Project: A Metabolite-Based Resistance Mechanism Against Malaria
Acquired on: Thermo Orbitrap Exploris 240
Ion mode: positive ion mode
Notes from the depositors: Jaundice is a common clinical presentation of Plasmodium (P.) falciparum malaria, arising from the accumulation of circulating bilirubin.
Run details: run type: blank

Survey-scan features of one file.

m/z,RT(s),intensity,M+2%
133.1050,597,1.5e4,-
363.3099,597,1.0e4,-
608.3840,597,1.0e4,-
120.0806,597,9.5e3,-
352.2325,597,9.4e3,-
130.1054,598,1.5e4,-
312.2376,598,1.1e4,-
156.1129,598,1.0e4,-
240.1439,598,9.9e3,-
337.3138,598,9.8e3,-
252.1438,599,2.4e4,-
176.9522,599,1.1e4,-
75.1023,599,1.0e4,-
147.0763,600,1.4e4,-
173.1071,600,1.2e4,-
278.8927,601,1.4e4,-
334.2220,601,1.0e4,-
98.0598,602,1.5e4,-
226.1298,602,1.2e4,-
391.8534,602,1.1e4,-
199.9878,602,1.0e4,-
332.9158,602,1.0e4,-
341.2659,602,9.9e3,-
310.2301,602,9.5e3,-
112.0504,602,9.4e3,-
226.1799,602,1.0e4,-
480.3341,602,1.0e4,-
129.1384,602,9.9e3,-
220.9342,603,4.6e4,-
368.8646,603,1.2e4,-
163.1227,603,1.2e4,-
354.2482,603,9.5e3,-
288.9218,604,2.6e4,-
304.8955,605,1.4e4,-
137.1072,605,1.1e4,-
127.1228,605,1.0e4,-
323.8848,606,1.2e4,-
332.3435,606,1.1e4,-
192.1380,606,1.0e4,-
301.8751,607,1.3e4,-
341.9039,607,1.1e4,-
183.9446,607,1.0e4,-
409.3712,608,1.1e4,-
209.2009,608,9.6e3,-
192.9759,609,3.1e4,-
382.2794,609,1.3e4,-
146.1173,609,1.1e4,-
644.4932,609,1.1e4,-
177.1133,609,1.1e4,-
84.0635,609,1.0e4,-
524.3602,609,1.0e4,-
312.2377,609,9.4e3,-
178.0352,610,1.1e4,-
314.9431,610,1.0e4,-
193.9733,611,3.4e4,-
304.1750,611,9.5e3,-
342.2117,613,1.0e4,-
321.1305,614,1.1e4,-
258.1097,614,2.4e4,-
215.9910,614,1.3e4,-
157.1697,614,9.9e3,-
154.0206,615,2.3e4,-
169.9945,615,1.6e4,-
63.0480,615,1.5e4,-
182.9807,615,1.3e4,-
270.1543,615,1.2e4,-
146.1649,615,1.1e4,-
284.1699,615,1.1e4,-
314.2684,615,1.0e4,-
332.3434,615,1.0e4,-
110.0568,616,1.0e5,-
234.9616,616,2.5e4,-
233.9637,616,1.7e4,-
352.3052,616,1.2e4,-
332.3206,616,1.2e4,-
346.2219,618,1.0e4,-
276.1954,618,9.9e3,-
184.1441,619,1.0e4,-
183.0778,619,9.7e3,-
571.4600,619,9.4e3,-
369.8625,620,1.2e4,-
312.2376,620,1.2e4,-
274.1416,620,1.1e4,-
288.1801,620,1.1e4,-
365.3449,621,1.2e4,-
253.1643,621,1.2e4,-
278.8927,621,1.0e4,-
153.1384,621,1.0e4,-
134.1173,622,4.0e4,-
255.9442,622,9.4e3,-
90.9764,623,5.1e4,-
91.0525,623,1.0e4,-
314.2684,623,1.0e4,-
120.0806,623,9.3e3,-
89.0788,624,1.5e4,-
288.2892,624,1.0e4,-
354.2844,624,1.2e4,-
433.2830,624,1.1e4,-
221.1137,624,9.5e3,-
124.0755,625,1.3e4,-
305.1566,625,1.2e4,-
502.3472,625,1.0e4,-
172.1152,625,9.9e3,-
191.1291,625,9.6e3,-
211.1995,626,1.3e4,-
318.2269,626,1.2e4,-
375.8794,627,1.1e4,-
137.1071,627,9.9e3,-
76.0940,628,1.3e4,-
308.2791,628,1.1e4,-
350.8456,628,9.5e3,-
267.1798,628,9.4e3,-
325.2480,628,9.4e3,-
198.1598,629,1.1e4,-
72.0443,629,1.0e4,-
195.1544,630,1.6e4,-
288.1802,630,1.1e4,-
296.8652,631,1.1e4,-
71.0602,631,9.6e3,-
363.3099,632,9.7e3,-
389.2571,632,9.7e3,-
324.2375,634,1.3e4,-
130.1054,634,9.7e3,-
270.1907,634,9.7e3,-
73.0840,634,9.5e3,-
182.0220,635,1.0e4,-
161.1646,636,1.6e4,-
381.3398,636,1.4e4,-
163.1227,636,1.1e4,-
103.1309,636,9.9e3,-
382.2793,636,9.4e3,-
158.9633,636,1.1e4,-
185.9885,637,4.0e4,-
177.1132,637,1.4e4,-
365.1049,637,1.2e4,-
142.1224,637,1.2e4,-
290.1959,637,1.2e4,-
332.3435,637,1.1e4,-
185.1281,637,1.1e4,-
314.2685,637,9.5e3,-
245.1138,638,1.0e4,-
658.5087,640,1.2e4,-
335.9089,641,1.3e4,-
187.1438,641,1.2e4,-
760.2186,641,1.1e4,-
370.2792,641,1.1e4,-
358.2066,642,1.2e4,-
215.9829,642,1.2e4,-
425.2866,642,1.0e4,-
184.1441,642,9.9e3,-
142.0973,643,1.4e4,-
173.1645,644,1.1e4,-
164.9202,645,1.8e4,-
132.0653,645,1.2e4,-
180.8941,646,1.6e4,-
280.2630,646,1.1e4,-
296.2579,646,1.0e4,-
318.1906,646,9.9e3,-
183.1125,647,1.1e4,-
144.1017,647,9.8e3,-
368.8646,647,9.4e3,-
74.0987,647,2.2e4,-
313.8372,647,1.1e4,-
227.1275,648,1.2e4,-
187.1074,648,1.2e4,-
221.1137,648,9.9e3,-
330.2270,649,1.3e4,-
259.9269,649,1.1e4,-
337.3136,649,1.1e4,-
354.2481,649,1.0e4,-
370.2946,649,9.6e3,-
199.9877,649,9.6e3,-
422.3834,650,1.7e4,-
268.1751,650,1.2e4,-
346.0088,651,5.0e4,-
185.9885,651,3.9e4,-
245.9352,651,1.3e4,-
62.0599,651,1.2e4,-
236.9471,652,1.6e4,-
409.3711,652,1.2e4,-
74.0876,653,1.5e4,-
334.2219,653,1.1e4,-
146.1537,653,1.1e4,-
211.1438,653,9.5e3,-
306.8943,654,1.5e4,-
153.1384,654,1.2e4,-
644.4931,654,9.8e3,-
142.9383,655,2.4e4,-
276.1953,655,9.6e3,-
354.2844,656,1.1e4,-
234.9966,657,1.3e4,-
382.2792,657,1.2e4,-
284.1699,657,1.1e4,-
270.1906,657,1.1e4,-
135.0664,658,3.5e4,-
273.0029,658,2.3e4,-
219.0226,658,2.0e4,-
299.9635,658,1.9e4,-
185.1281,658,1.4e4,-
237.1693,658,1.2e4,-
